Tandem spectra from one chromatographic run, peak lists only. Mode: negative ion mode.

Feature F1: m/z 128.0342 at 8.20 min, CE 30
Dominant [>70%]: 128.0343
Trace [<10%]: 62.0551, 77.8994, 96.7565

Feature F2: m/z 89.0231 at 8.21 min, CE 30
Dominant [>70%]: 89.0233
Major [30-70%]: 59.0126
Trace [<10%]: 61.1514, 79.9471

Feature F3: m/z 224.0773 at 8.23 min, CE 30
Dominant [>70%]: 135.0110, 136.0144, 219.9797
Major [30-70%]: 59.0123, 77.9718, 83.9275

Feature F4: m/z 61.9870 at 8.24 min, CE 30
Dominant [>70%]: 61.9870

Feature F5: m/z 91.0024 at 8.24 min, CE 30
Dominant [>70%]: 76.0347, 76.5852, 86.2886, 89.1752

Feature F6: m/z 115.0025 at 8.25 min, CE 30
Dominant [>70%]: 71.0125
Minor [10-30%]: 115.0025

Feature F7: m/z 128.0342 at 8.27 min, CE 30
Dominant [>70%]: 128.0342
Trace [<10%]: 56.1538, 64.6120, 78.3904

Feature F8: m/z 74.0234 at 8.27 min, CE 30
Dominant [>70%]: 74.0234

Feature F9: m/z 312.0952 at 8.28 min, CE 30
Dominant [>70%]: 150.0412, 312.0953
Minor [10-30%]: 107.0352
Trace [<10%]: 133.0145

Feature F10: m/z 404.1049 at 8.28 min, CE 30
Dominant [>70%]: 61.9870

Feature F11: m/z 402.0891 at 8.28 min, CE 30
Dominant [>70%]: 61.9870

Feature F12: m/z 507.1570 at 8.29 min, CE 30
Dominant [>70%]: 165.0396
Minor [10-30%]: 75.0075
Trace [<10%]: 129.0183

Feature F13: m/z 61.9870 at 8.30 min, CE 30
Dominant [>70%]: 61.9870

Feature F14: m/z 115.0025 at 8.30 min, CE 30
Dominant [>70%]: 71.0125
Minor [10-30%]: 115.0026

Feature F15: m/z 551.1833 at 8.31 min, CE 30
Dominant [>70%]: 209.0663
Trace [<10%]: 85.0282, 129.0182

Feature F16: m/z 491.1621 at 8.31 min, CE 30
Dominant [>70%]: 149.0445
Trace [<10%]: 89.0232, 131.0339

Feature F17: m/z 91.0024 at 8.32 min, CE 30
Dominant [>70%]: 51.0095, 61.5909, 72.5181

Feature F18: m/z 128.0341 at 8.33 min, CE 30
Dominant [>70%]: 128.0342
Trace [<10%]: 55.3355, 62.6087, 75.7532, 77.0093, 107.8136, 124.2994

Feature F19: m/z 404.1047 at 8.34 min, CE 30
Dominant [>70%]: 61.9870

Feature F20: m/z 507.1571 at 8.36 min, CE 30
Dominant [>70%]: 165.0396
Minor [10-30%]: 75.0075

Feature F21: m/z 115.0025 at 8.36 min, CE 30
Dominant [>70%]: 71.0125
Minor [10-30%]: 115.0026

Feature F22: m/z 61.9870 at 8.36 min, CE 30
Dominant [>70%]: 61.9870

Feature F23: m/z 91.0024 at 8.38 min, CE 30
Dominant [>70%]: 66.7722

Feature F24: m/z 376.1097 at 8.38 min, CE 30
Dominant [>70%]: 61.9870

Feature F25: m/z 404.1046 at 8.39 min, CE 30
Dominant [>70%]: 61.9870

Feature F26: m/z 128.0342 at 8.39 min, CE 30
Dominant [>70%]: 128.0342
Trace [<10%]: 67.1872, 83.0104, 94.8255, 116.7779

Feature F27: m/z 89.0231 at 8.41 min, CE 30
Dominant [>70%]: 89.0234
Minor [10-30%]: 58.8278, 59.0124
Trace [<10%]: 57.8012

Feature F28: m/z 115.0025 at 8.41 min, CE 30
Dominant [>70%]: 71.0125
Minor [10-30%]: 115.0027

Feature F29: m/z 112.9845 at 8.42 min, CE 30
Dominant [>70%]: 85.0282
Major [30-70%]: 61.2625, 96.0918, 103.2981

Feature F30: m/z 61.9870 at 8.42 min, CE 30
Dominant [>70%]: 61.9870

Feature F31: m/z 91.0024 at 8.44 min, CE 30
Dominant [>70%]: 78.2416, 81.8280

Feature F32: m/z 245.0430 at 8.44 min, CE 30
Dominant [>70%]: 152.9949, 245.0431
Major [30-70%]: 171.0056
Minor [10-30%]: 78.9578

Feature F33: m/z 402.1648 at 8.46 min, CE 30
Dominant [>70%]: 145.0609
Minor [10-30%]: 127.0502
Trace [<10%]: 128.0342

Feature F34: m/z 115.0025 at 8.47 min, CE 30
Dominant [>70%]: 71.0125
Minor [10-30%]: 115.0024

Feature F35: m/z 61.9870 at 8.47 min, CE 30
Dominant [>70%]: 61.9870

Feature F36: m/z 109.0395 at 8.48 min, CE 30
Dominant [>70%]: 67.0288
Minor [10-30%]: 51.0345, 52.0743, 82.0287

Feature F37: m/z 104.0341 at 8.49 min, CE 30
Dominant [>70%]: 74.0234
Major [30-70%]: 72.0078, 104.0341

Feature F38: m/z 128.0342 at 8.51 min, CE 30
Dominant [>70%]: 128.0342
Trace [<10%]: 75.8790, 80.0476, 82.0286, 110.0428

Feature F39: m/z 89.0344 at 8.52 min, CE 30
Dominant [>70%]: 72.0078
Minor [10-30%]: 89.0344

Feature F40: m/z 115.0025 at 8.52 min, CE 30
Dominant [>70%]: 71.0125
Major [30-70%]: 72.0078
Minor [10-30%]: 115.0024

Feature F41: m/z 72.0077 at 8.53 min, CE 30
Dominant [>70%]: 72.0078
Trace [<10%]: 54.4253, 58.5103, 60.0091, 64.1766

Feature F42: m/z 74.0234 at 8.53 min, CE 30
Dominant [>70%]: 74.0234

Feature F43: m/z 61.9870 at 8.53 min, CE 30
Dominant [>70%]: 61.9870

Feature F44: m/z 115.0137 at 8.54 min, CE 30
Dominant [>70%]: 71.0126
Major [30-70%]: 72.0078

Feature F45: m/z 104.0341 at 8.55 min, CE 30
Dominant [>70%]: 74.0235
Major [30-70%]: 72.0078, 104.0341

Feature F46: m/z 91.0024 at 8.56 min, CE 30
Dominant [>70%]: 55.0709, 59.9385, 65.0821, 69.0550, 69.9612, 72.0410, 74.0649, 74.0895, 78.9247, 82.0276, 86.9196
Major [30-70%]: 80.9910

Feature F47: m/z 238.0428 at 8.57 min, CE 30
Dominant [>70%]: 132.0406
Major [30-70%]: 61.9871, 89.0345, 151.0427
Minor [10-30%]: 74.9897, 133.0319, 136.9906, 137.9937, 175.0465, 238.0461
Trace [<10%]: 75.9932, 87.0078, 88.0110, 103.0213, 150.0304

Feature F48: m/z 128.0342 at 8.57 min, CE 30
Dominant [>70%]: 128.0343
Trace [<10%]: 53.2548, 53.8815, 56.5561, 83.8689, 119.1862

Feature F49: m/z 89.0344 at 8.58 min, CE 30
Dominant [>70%]: 72.0078
Minor [10-30%]: 89.0344
Trace [<10%]: 60.9919

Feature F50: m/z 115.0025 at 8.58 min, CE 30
Dominant [>70%]: 71.0125
Minor [10-30%]: 115.0023

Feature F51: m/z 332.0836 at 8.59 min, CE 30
Dominant [>70%]: 61.9870

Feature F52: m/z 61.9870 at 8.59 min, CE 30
Dominant [>70%]: 61.9870

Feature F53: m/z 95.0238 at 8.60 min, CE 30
Dominant [>70%]: 95.0239
Minor [10-30%]: 52.0182, 54.8998, 57.0661, 67.0744, 73.8902, 76.9690, 79.0522, 90.9212

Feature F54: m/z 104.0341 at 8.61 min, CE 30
Dominant [>70%]: 74.0235
Major [30-70%]: 72.0078, 104.0342

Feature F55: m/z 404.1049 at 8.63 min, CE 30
Dominant [>70%]: 61.9870

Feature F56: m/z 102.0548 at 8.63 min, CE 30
Dominant [>70%]: 102.0549
Trace [<10%]: 84.0444

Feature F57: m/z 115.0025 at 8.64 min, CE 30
Dominant [>70%]: 71.0126
Minor [10-30%]: 115.0024

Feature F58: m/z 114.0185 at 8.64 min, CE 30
Dominant [>70%]: 70.0286
Minor [10-30%]: 71.0126, 114.0186

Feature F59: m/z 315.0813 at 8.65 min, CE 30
Dominant [>70%]: 146.0449
Major [30-70%]: 168.0271
Minor [10-30%]: 102.0549, 128.0343
Trace [<10%]: 315.0816

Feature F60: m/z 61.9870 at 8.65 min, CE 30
Dominant [>70%]: 61.9870

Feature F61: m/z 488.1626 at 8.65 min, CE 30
Dominant [>70%]: 146.0448
Minor [10-30%]: 102.0549, 128.0342

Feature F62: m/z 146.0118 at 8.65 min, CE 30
Dominant [>70%]: 102.0549
Major [30-70%]: 128.0342

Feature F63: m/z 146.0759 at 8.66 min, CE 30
Dominant [>70%]: 102.0549
Major [30-70%]: 128.0342

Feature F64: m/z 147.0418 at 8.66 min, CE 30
Dominant [>70%]: 103.0583
Major [30-70%]: 129.0378
Minor [10-30%]: 102.0549

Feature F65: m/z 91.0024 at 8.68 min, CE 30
Dominant [>70%]: 53.2715, 53.3372, 57.6381, 65.7776, 74.8457, 81.5233

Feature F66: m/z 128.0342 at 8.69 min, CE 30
Dominant [>70%]: 128.0342
Trace [<10%]: 82.0287

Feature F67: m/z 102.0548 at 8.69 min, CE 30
Dominant [>70%]: 102.0549

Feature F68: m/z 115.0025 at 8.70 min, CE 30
Dominant [>70%]: 71.0126
Minor [10-30%]: 115.0025

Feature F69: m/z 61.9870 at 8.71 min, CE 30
Dominant [>70%]: 61.9870

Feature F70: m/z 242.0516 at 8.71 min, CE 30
Dominant [>70%]: 61.9870, 131.0815
Major [30-70%]: 174.0876

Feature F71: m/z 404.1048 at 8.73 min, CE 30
Dominant [>70%]: 61.9870

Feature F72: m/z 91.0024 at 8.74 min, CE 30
Dominant [>70%]: 57.7269, 76.7451

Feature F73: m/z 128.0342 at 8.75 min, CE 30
Dominant [>70%]: 128.0342
Trace [<10%]: 55.2800, 82.0287

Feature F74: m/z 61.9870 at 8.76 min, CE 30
Dominant [>70%]: 61.9870

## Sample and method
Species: Arabidopsis thaliana
Instrument: Thermo Q Exactive HF hybrid Orbitrap
This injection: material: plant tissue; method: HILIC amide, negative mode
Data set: Arabidopsis Nit1 knockout metabolomics
